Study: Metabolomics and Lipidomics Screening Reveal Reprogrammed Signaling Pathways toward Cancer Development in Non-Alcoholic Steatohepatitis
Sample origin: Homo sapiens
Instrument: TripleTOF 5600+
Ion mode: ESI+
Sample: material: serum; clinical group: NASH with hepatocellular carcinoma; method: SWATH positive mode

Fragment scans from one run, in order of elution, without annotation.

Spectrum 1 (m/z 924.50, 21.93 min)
469.3234:37 493.2975:32 507.2891:34 523.2686:33 625.5249:56 627.5355:32 628.5371:32 900.5037:55 901.5282:86 902.5410:72 903.5725:60 904.4932:42 905.5346:48 905.6059:33 906.2399:28 907.2706:26 907.5333:54 907.5959:28 908.5585:48 909.5554:96 910.6213:76 911.4501:100 911.6073:69 912.4725:71 913.4603:33 913.5746:60 914.6310:75 915.6459:66 916.6503:31 917.5345:62 919.4427:31 919.4867:28 920.6465:45 921.5186:62 922.4810:35 922.6356:36

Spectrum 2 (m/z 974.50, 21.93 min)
507.2850:79 521.2341:26 523.2633:44 525.2750:39 527.2646:66 529.2637:37 543.2430:50 545.2443:75 950.5359:43 951.5325:48 953.5230:42 953.6337:62 954.6487:100 955.6400:59 956.6063:26 957.5940:39 958.5980:53 958.6799:68 959.6644:65 961.5106:38 961.6786:27 962.4399:28 963.4741:33 965.5144:31 965.5825:51 967.5283:27 967.6946:29 969.5941:29 971.5909:51 972.6334:51

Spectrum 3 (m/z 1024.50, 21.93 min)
541.3814:24 543.2329:56 545.2478:30 555.3288:30 557.3549:28 561.2153:30 561.4070:41 563.2122:28 577.3797:38 1000.5880:23 1000.6613:31 1001.6482:61 1002.6636:100 1003.5535:27 1003.7084:30 1004.6610:26 1005.5970:33 1007.5555:27 1007.6659:53 1008.6201:28 1008.6995:33 1010.6609:30 1011.5602:25 1011.6295:24 1012.5917:31 1012.6749:28 1013.5720:44 1014.6426:27 1015.5900:57 1017.5950:32 1019.5295:25 1019.6077:41 1020.5818:25 1022.7708:40

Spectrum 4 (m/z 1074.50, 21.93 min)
543.2286:42 559.3920:20 567.3097:24 577.4021:27 616.3487:25 617.3682:23 637.3225:23 1050.5336:27 1051.6118:40 1051.6868:36 1052.5680:24 1053.5281:24 1053.6960:39 1054.5391:33 1056.7208:30 1057.6111:37 1057.7562:19 1058.6405:33 1059.6146:26 1060.4248:26 1061.6177:48 1062.6371:51 1063.6349:29 1063.6936:36 1065.5310:28 1065.6470:25 1065.7076:24 1066.6311:26 1067.5045:30 1067.6576:100 1068.6576:48 1068.7482:23 1069.1361:26 1069.6500:31 1069.7200:28 1072.7177:20

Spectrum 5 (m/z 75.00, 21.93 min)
51.0209:5 52.0286:2 53.0016:9 53.0371:15 55.0552:6 56.0511:2 58.0283:4 58.8689:5 59.0495:100 60.0449:14 60.0812:4 61.0318:12 65.0380:3 66.0426:2 67.0538:2 69.0447:14 70.0657:11 72.0429:4 72.0808:5 73.0627:3

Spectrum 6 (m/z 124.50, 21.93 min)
51.0233:13 53.0397:8 55.0538:16 56.0495:8 57.0709:10 58.0663:17 59.0504:100 59.0717:8 65.0395:48 69.0716:8 70.0643:9 72.0817:19 73.0658:51 77.0398:30 78.0363:12 79.0558:24 80.0509:11 91.0547:21 92.0536:17 93.0571:30 103.0576:12 105.0712:9 106.0682:22 107.0710:16 108.0805:38 109.0102:17 109.0794:11 113.1087:8 114.0910:12 115.0565:11 116.0722:9 117.0694:8 118.0874:59 121.0299:38 121.0801:14 122.0986:50

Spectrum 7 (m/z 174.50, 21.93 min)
55.0551:8 57.0713:10 67.0548:8 69.0715:7 73.0659:15 77.0388:8 79.0547:22 81.0697:12 91.0543:17 93.0683:19 102.0916:16 105.0704:12 107.0654:8 107.0863:21 115.0534:9 119.0873:10 121.0302:8 121.1022:9 128.0605:9 131.0829:8 133.1011:11 135.0461:8 135.1019:15 149.0236:41 149.1026:13 152.1426:9 153.0839:8 156.0816:11 158.0989:12 158.1541:100 159.1578:14 163.0381:10 163.1346:10 165.0698:8 170.0967:11 171.0984:7

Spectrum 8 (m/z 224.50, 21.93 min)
55.0535:14 67.0530:15 77.0385:12 79.0533:19 81.0684:26 91.0522:20 93.0696:32 95.0846:24 105.0695:12 107.0841:19 109.1008:14 119.0848:18 121.1023:21 131.0855:15 133.0997:19 135.0800:23 135.1172:13 145.0975:16 147.1164:19 149.0242:81 149.0978:14 153.0895:13 159.0642:17 161.1318:14 163.1488:39 167.1073:13 177.0561:13 177.1301:13 183.1045:13 187.1514:14 205.1589:100 206.1597:15 207.1691:21 217.1079:18 219.1761:23 220.1842:29

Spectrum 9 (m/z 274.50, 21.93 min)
55.0546:3 57.0704:5 67.0538:8 69.0702:4 71.0851:2 79.0542:3 81.0699:9 83.0858:3 93.0690:3 95.0855:9 97.1007:3 107.0853:4 109.1008:5 119.0844:3 121.0277:4 121.1003:5 123.1159:4 133.1005:5 135.1163:5 137.1311:3 147.1168:3 149.0226:100 149.1334:3 150.0262:13 161.1333:2 163.1478:3 173.1326:2 179.1428:2 201.0468:3 205.0860:6 245.2252:6 251.2017:3 256.2995:6 263.2376:7 270.2787:8 271.2837:3

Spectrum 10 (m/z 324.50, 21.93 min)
57.0709:14 67.0553:5 69.0721:6 71.0863:9 81.0714:6 83.0869:6 85.1024:8 95.0863:9 97.1018:6 109.1032:8 111.1174:5 123.1171:5 135.1170:4 137.1330:4 147.0812:5 185.1189:5 199.1675:4 239.2386:36 240.2406:7 241.1842:6 249.1809:4 257.2492:9 279.2332:5 281.2516:7 291.2442:4 304.2989:7 305.2501:4 307.2602:5 311.2618:4 312.3647:27 313.1025:4 313.2751:100 313.3702:6 314.2787:39 315.2514:5 315.2789:4

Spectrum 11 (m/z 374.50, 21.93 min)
95.0860:12 129.0552:16 133.0987:17 135.1189:10 149.0255:75 150.0284:11 167.0355:13 195.1277:11 277.1463:21 305.2513:11 319.1960:18 319.2674:11 338.3455:16 340.3594:10 341.0914:12 343.2654:13 347.2930:15 353.2695:100 354.2729:18 355.0704:18 355.2776:17 357.1625:34 357.2376:10 357.2835:18 359.2986:18 361.3011:22 363.3066:23 365.2790:16 368.3200:17 368.3955:10 369.2463:26 369.3503:22 370.3330:13 371.1062:12 371.2263:11 371.3242:23

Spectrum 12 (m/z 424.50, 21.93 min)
149.0239:32 163.1465:13 171.1316:16 185.1211:13 189.1641:14 199.1652:14 227.1977:14 305.2487:13 363.3268:15 369.3127:19 375.3240:24 377.3417:20 385.3111:33 387.3269:85 388.3304:31 389.3392:32 390.3495:13 393.3210:14 397.3315:13 399.3231:13 401.3411:39 403.3385:59 404.3315:20 405.3391:100 406.3413:26 407.3219:18 411.3268:45 412.3328:15 413.3408:41 414.3480:13 415.3333:37 416.3232:14 417.3370:39 418.3447:13 419.3317:32 421.3351:44

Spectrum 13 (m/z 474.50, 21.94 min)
163.1495:30 205.1603:33 223.1710:100 279.2339:35 377.3436:50 389.3442:48 395.3531:66 401.3451:37 403.3594:31 411.3293:34 413.3427:53 415.3579:39 417.3735:56 419.3573:34 429.3420:46 431.3557:79 432.3605:35 433.3685:38 435.3828:32 441.3685:32 445.3504:26 447.3506:86 448.3550:25 449.3648:55 450.3673:29 455.3710:45 457.3663:46 459.3806:30 461.3455:44 463.3478:53 464.3676:38 465.3693:39 467.3762:55 469.3319:90 470.3364:31 471.3460:26

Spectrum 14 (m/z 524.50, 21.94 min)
263.2396:15 277.2198:18 279.2354:22 281.0536:18 281.2510:16 339.2557:22 369.2829:16 391.3599:15 405.3050:22 457.3758:16 465.3782:23 467.3923:26 475.3817:22 483.3875:32 485.4020:31 493.3953:22 499.3841:22 500.3876:16 501.3972:100 502.4009:40 503.4113:86 504.4149:41 505.3337:74 506.3391:36 507.3492:46 508.3525:20 509.3778:31 513.3582:29 515.3748:43 516.3806:19 517.3900:57 518.3936:23 519.4039:77 520.4103:38 521.4219:92 522.4274:43

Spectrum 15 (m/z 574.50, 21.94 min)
277.2198:9 279.2345:26 501.3979:9 503.4125:10 519.4091:15 521.4275:21 522.4252:9 537.4202:14 539.4374:16 547.4412:9 550.6327:33 551.3757:46 551.6365:14 552.3785:21 553.3892:26 554.4050:10 555.3500:28 555.4437:14 556.3549:12 557.3665:59 557.4525:10 558.3705:26 559.3911:100 560.3978:45 561.4160:94 562.4205:35 563.2611:10 563.4246:19 564.4365:8 565.4464:15 569.4130:9 571.3420:14 571.4382:8

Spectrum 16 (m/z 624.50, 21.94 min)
279.2347:44 355.0732:33 571.4354:25 573.4503:38 575.4652:30 589.4506:28 591.4683:38 593.4777:29 600.4877:22 601.3957:35 601.4793:33 602.3920:25 603.4114:89 604.4189:42 605.4281:71 606.4450:39 607.4501:54 608.4584:36 609.4677:50 610.1892:44 610.4543:25 611.1909:26 611.4180:58 612.1852:23 612.4227:31 613.4454:79 614.4502:43 615.4582:100 616.4630:41 617.4626:70 618.4698:43 619.4682:74 620.4482:40 621.4164:71 622.4286:28

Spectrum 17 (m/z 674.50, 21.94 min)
184.0739:82 459.2802:10 495.2663:10 607.3928:13 650.4489:41 651.4594:100 652.4620:49 653.4468:38 654.4435:22 655.4429:25 657.4097:23 657.4764:15 658.4185:11 659.4077:44 660.4077:20 661.4134:42 661.5070:21 662.4174:21 663.4445:82 664.4456:36 665.4363:42 666.4422:26 667.4034:28 669.3958:23 670.4190:14 671.4246:25 672.4222:11 672.5245:33

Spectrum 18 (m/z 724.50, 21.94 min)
184.0727:75 185.0760:12 664.4703:5 680.4417:13 681.4473:6 700.5013:4 701.4030:10 701.5552:100 702.4235:5 702.5618:54 703.4288:4 703.5600:21 704.4370:4 704.5447:8 705.4738:11 706.4948:8 707.4539:3 707.4991:9 708.4883:7 709.4056:4 709.4855:6 710.5122:4 711.4124:5 713.4878:15 714.4747:8 715.4628:13 716.5497:13 717.5206:12 718.4911:5 719.5303:13 720.5623:4 721.4808:9 722.4518:7

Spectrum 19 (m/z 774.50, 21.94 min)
184.0737:46 307.2681:17 743.5741:27 750.5309:20 751.4841:30 751.5524:21 752.5192:19 753.4989:20 753.5573:19 754.5154:26 755.4785:37 757.5363:49 758.2266:33 758.5518:41 759.4569:32 759.5571:38 760.2234:17 760.5783:100 761.4283:23 761.5789:68 762.4577:23 762.5601:40 763.5748:33 765.5003:63 767.5231:38 768.5115:21 769.5128:31 770.5291:27 771.5275:49 772.5123:30

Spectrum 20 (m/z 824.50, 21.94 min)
184.0726:28 575.5052:68 576.5098:31 800.5778:32 801.4849:20 801.5660:91 802.5729:73 803.5048:46 803.5939:43 804.5049:27 804.6042:59 805.5659:72 806.5792:27 807.5814:39 808.5568:35 809.5547:73 810.5667:30 811.5483:76 812.5245:81 813.4778:26 813.5903:21 814.5644:100 815.5635:94 815.7042:23 816.5726:45 817.5502:58 817.6180:25 818.5847:48 819.5435:40 820.6013:32 821.5549:54 822.5417:70

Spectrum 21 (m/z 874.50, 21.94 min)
298.9915:24 575.5018:100 576.5052:49 599.5043:95 600.5067:51 601.5143:41 602.5287:18 603.5317:27 835.5383:19 850.5276:18 851.5460:32 852.5624:34 853.5687:79 854.5593:30 855.5723:77 856.5690:47 857.5226:85 858.5385:61 859.5457:65 860.6165:19 861.5349:29 862.4995:20 862.5956:24 863.6049:27 864.5874:16 865.5655:23 866.5930:48 867.5776:40 869.5614:33 870.6079:54 871.5711:82 872.5630:47 874.4980:74

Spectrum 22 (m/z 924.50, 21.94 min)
507.2880:46 625.5190:52 627.5349:46 901.5296:32 901.6142:26 903.5842:48 904.5579:35 905.5266:42 907.5295:71 908.5532:47 909.5969:41 910.5961:47 911.4451:100 911.5452:35 911.6595:44 912.4507:55 913.4749:65 913.6202:46 914.6323:71 915.5877:29 915.6437:83 916.5145:34 917.5965:28 918.5886:38 919.4809:53 919.6727:46 920.5137:37 921.4955:68 921.5937:32 922.0042:29 922.4666:33

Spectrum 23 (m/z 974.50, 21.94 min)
487.3411:24 507.2877:48 523.2554:46 524.2681:31 527.2613:55 529.2641:33 541.2740:24 543.2296:38 545.2412:71 952.4952:29 952.5959:32 953.6183:42 954.6269:59 955.0682:29 956.6353:59 957.6312:61 958.6689:100 959.6705:92 960.6447:53 961.4638:28 962.4590:41 962.6608:32 963.4695:49 963.6276:71 964.4704:23 964.6026:52 965.5051:26 965.6071:48 966.5562:43 968.5473:35 969.5958:50 970.5970:32 971.5156:30 971.6176:27 972.5827:28

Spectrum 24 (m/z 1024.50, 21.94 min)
533.3652:31 543.2347:100 547.2566:30 555.3607:34 559.3813:31 561.2128:48 562.2253:30 562.4353:31 571.3263:39 577.3884:44 597.3319:39 599.3604:31 1001.6489:32 1002.6983:50 1003.6952:35 1007.5806:95 1008.6505:33 1009.5896:41 1009.6720:43 1010.6036:42 1011.5471:55 1011.6230:51 1012.5831:89 1014.6614:39 1015.5901:30 1015.6840:47 1016.6389:39 1017.6373:34 1019.5990:33 1021.5596:51 1021.6517:42 1021.7385:33 1022.6584:33

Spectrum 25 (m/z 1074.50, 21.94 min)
543.2322:60 557.3607:27 559.3832:31 561.4183:24 575.3717:28 597.3376:29 611.3238:28 615.3394:31 621.3485:20 635.3071:21 1050.4706:22 1050.7314:22 1051.5425:35 1051.6826:26 1053.5570:33 1054.5552:28 1056.5154:25 1058.5444:40 1058.6719:22 1059.6908:38 1060.6438:21 1061.6321:49 1062.6416:40 1063.5938:38 1063.6449:20 1064.6940:56 1065.4728:22 1065.6528:46 1066.6976:29 1067.6486:57 1067.7279:20 1068.6691:100 1069.6361:45 1071.7159:22

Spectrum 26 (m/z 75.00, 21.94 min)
53.0021:13 53.0376:6 54.0023:4 54.0364:3 55.0518:3 58.0301:2 58.0653:3 58.8678:2 59.0479:100 60.0446:9 60.0785:4 61.0297:7 65.0374:5 69.0434:9 70.0641:7 73.0617:5

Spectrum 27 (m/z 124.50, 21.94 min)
55.0544:12 58.0654:28 59.0490:100 59.0729:9 60.0466:13 65.0385:57 67.0532:11 70.0649:10 72.0841:27 73.0649:68 77.0380:38 78.0391:17 79.0530:42 80.0491:10 81.0687:15 89.0590:15 91.0531:29 92.0522:14 93.0590:29 94.0654:10 100.0746:12 103.0542:16 106.0652:17 107.0723:21 108.0806:34 109.0116:21 109.0955:8 110.0589:12 114.0915:27 115.0550:20 118.0868:57 119.0879:21 120.0826:11 121.0301:39 121.0884:12 122.0979:37

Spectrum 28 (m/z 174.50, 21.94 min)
55.0537:9 57.0681:13 59.0486:8 67.0526:9 73.0637:12 77.0357:10 79.0525:14 81.0680:10 91.0529:15 93.0637:9 102.0896:17 105.0674:11 107.0815:19 119.0825:7 121.0953:8 129.0684:7 131.0833:6 135.1037:12 149.0218:32 149.0945:12 151.1107:7 152.0682:7 152.1415:6 153.0736:8 157.0860:6 158.0963:17 158.1528:100 159.1567:12 160.0934:10 163.0381:12 163.1295:10 164.1087:6 165.0974:6 170.0943:9 171.1433:8 172.0977:9

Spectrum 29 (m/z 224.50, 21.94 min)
67.0546:18 79.0538:16 81.0696:22 91.0547:13 93.0697:31 95.0852:18 105.0704:14 107.0844:18 109.1006:15 117.0702:9 119.0857:16 121.1001:24 129.0700:10 131.0843:15 133.1009:13 135.0792:16 135.1164:13 140.9991:10 145.0992:17 147.1186:10 149.0222:69 149.0965:16 153.0890:9 159.0643:11 163.1468:26 177.0535:10 177.1247:13 187.1470:12 195.1356:14 205.1584:100 206.1624:19 207.1731:14 217.1065:13 217.1787:11 219.1736:20 220.1807:32

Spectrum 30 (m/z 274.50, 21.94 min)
55.0542:3 57.0701:4 67.0543:7 69.0699:3 79.0540:2 81.0695:9 83.0851:2 93.0700:3 95.0859:8 97.1000:2 107.0866:3 109.1016:4 119.0849:3 121.0277:4 121.1016:4 123.1181:3 133.0997:3 135.1164:3 137.1312:3 147.1165:3 149.0223:100 149.1324:2 150.0246:13 151.1105:2 159.1173:2 161.1318:2 205.0857:7 245.2268:3 251.2009:4 256.2994:3 261.2205:2 263.2365:6 270.2799:11 271.2788:3

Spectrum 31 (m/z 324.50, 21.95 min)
57.0688:11 67.0540:5 69.0693:6 71.0855:8 81.0686:7 83.0850:5 85.0993:6 95.0839:9 98.9848:5 109.1003:7 119.0848:5 121.0987:5 123.1173:5 133.0972:5 139.1124:5 147.0787:5 185.1189:14 239.2374:33 241.1812:7 245.2268:6 257.2470:6 263.2382:6 279.2297:5 281.2454:7 282.2489:5 304.3038:8 305.2496:8 307.2496:7 311.2457:5 312.3616:41 313.2728:100 313.3653:7 314.2761:26 315.2545:9 316.2646:5 319.2830:5

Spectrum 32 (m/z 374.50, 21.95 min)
81.0679:11 95.0819:12 133.0970:10 147.0714:10 147.1174:11 149.0232:100 163.0755:12 167.0314:12 259.1567:11 277.1477:22 279.2378:11 319.1963:14 331.2688:11 333.2799:12 338.3403:11 340.3556:10 341.1030:13 343.2622:13 346.2179:23 353.2661:82 354.2700:21 354.3274:10 355.2673:17 357.1582:27 357.2427:11 357.2840:11 361.3072:10 363.3088:34 365.2952:15 368.3126:16 368.3923:10 369.2465:23 369.3451:16 370.3235:13 371.2370:11 371.3139:23

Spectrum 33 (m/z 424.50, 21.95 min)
133.0991:19 149.0234:36 199.1631:16 279.2332:17 305.2457:18 319.2648:20 369.3118:20 371.3239:16 373.3019:19 375.3264:29 377.3451:27 383.3109:19 385.3124:40 387.3283:96 388.3313:35 389.3418:58 390.3416:18 391.3131:27 393.3172:23 399.3225:28 401.3382:55 403.3506:84 404.3528:28 405.3399:100 406.3420:38 407.3244:29 409.3095:17 411.3275:74 412.3329:26 413.3422:68 414.3462:18 415.3391:44 417.3449:72 418.3366:17 419.3417:49 421.3366:48

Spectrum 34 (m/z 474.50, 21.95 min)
205.1593:29 223.1710:100 263.2384:26 279.2336:43 377.3429:54 389.3430:61 395.3529:77 401.3434:38 403.3579:34 405.3632:27 411.3299:31 413.3424:62 415.3567:47 417.3714:61 419.3547:41 429.3394:46 431.3560:91 432.3601:37 433.3694:46 435.3816:30 439.3583:26 441.3658:34 445.3640:26 447.3491:84 448.3503:26 449.3644:70 450.3705:29 455.3698:46 457.3647:47 459.3834:29 461.3704:26 463.3494:62 464.3698:38 465.3669:48 467.3749:71 469.3310:77

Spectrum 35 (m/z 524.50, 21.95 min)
223.1698:18 277.2181:25 279.2327:27 281.0527:21 281.2495:24 339.2535:25 369.2794:16 391.3550:17 405.3009:24 457.3749:20 465.3726:24 467.3882:30 473.3649:17 475.3804:34 477.3954:20 483.3847:32 485.3997:35 491.3768:18 493.3906:27 499.3810:26 501.3952:100 502.3990:43 503.4080:82 504.4149:44 505.3329:76 506.3348:38 507.3483:47 509.3731:28 513.3558:25 515.3726:46 517.3906:60 518.3925:23 519.4027:70 520.4068:35 521.4216:91 522.4246:39

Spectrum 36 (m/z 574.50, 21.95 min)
277.2183:10 279.2337:28 501.3972:10 503.4135:13 519.4089:18 521.4236:31 522.4277:13 529.4246:10 535.4042:9 537.4172:17 539.4379:19 541.4448:13 545.4251:10 547.4398:13 550.6319:34 551.3738:52 551.6363:16 552.3786:26 553.3820:27 554.4078:12 555.3517:31 555.4361:12 556.3555:12 557.3676:66 558.3679:27 559.3900:96 559.4706:12 560.3943:35 561.4141:100 562.4194:39 563.4243:21 564.4283:11 565.4492:17 569.4206:10 571.3420:14 571.4393:10

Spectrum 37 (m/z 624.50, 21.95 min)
279.2326:55 355.0701:40 557.4514:25 571.4352:23 573.4493:42 575.4621:40 589.4435:25 591.4623:43 593.4716:29 601.3889:52 601.4705:38 602.3958:25 603.4139:79 604.4087:46 605.4276:72 606.4282:47 607.4465:66 608.4484:37 609.4665:62 610.1856:53 610.4611:24 611.1852:34 611.4120:85 612.1826:30 612.4111:38 613.4398:81 614.4408:51 615.4481:100 616.4527:54 617.4598:76 618.4586:36 619.3964:27 619.4676:61 620.4570:44 621.4164:70 622.4214:34

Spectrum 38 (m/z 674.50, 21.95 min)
184.0720:82 495.2583:9 607.3859:11 650.4423:39 651.4542:100 652.4584:43 653.2877:9 653.4532:23 654.4617:8 655.4194:29 656.4841:10 657.4020:28 658.4807:16 659.4216:22 660.4111:10 660.4869:9 661.4285:32 661.5143:9 662.4374:24 663.4401:65 664.4460:36 665.4310:34 666.4502:13 667.4239:22 669.3900:21 670.4056:10 671.4163:24 672.4090:11 672.5248:30

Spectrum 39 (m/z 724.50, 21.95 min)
184.0722:80 185.0758:11 664.4677:5 680.4448:13 681.4437:7 689.4707:4 700.5311:4 701.3757:9 701.5563:100 702.5597:55 703.5659:27 704.5535:8 705.4567:11 706.4920:6 707.4902:16 708.4874:7 709.4263:5 709.5044:4 710.4167:4 711.4115:6 713.4841:12 714.4918:8 715.4484:9 715.5162:4 716.4603:5 716.5396:17 717.5170:8 719.5008:7 719.5677:6 720.5302:8 721.4300:4 721.5136:5 722.5163:5

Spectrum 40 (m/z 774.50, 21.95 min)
184.0730:44 743.5801:22 751.4847:24 752.5294:30 753.5142:53 754.5142:30 755.4609:32 755.5400:29 756.5269:24 757.5540:25 758.2264:33 758.5581:57 759.4626:23 759.5565:36 760.5760:75 761.5762:100 762.5104:19 762.5986:32 763.5536:51 764.5151:36 765.5316:27 766.5544:19 767.5130:48 768.5076:22 769.5125:24 770.5182:35 771.5417:47 772.5565:53
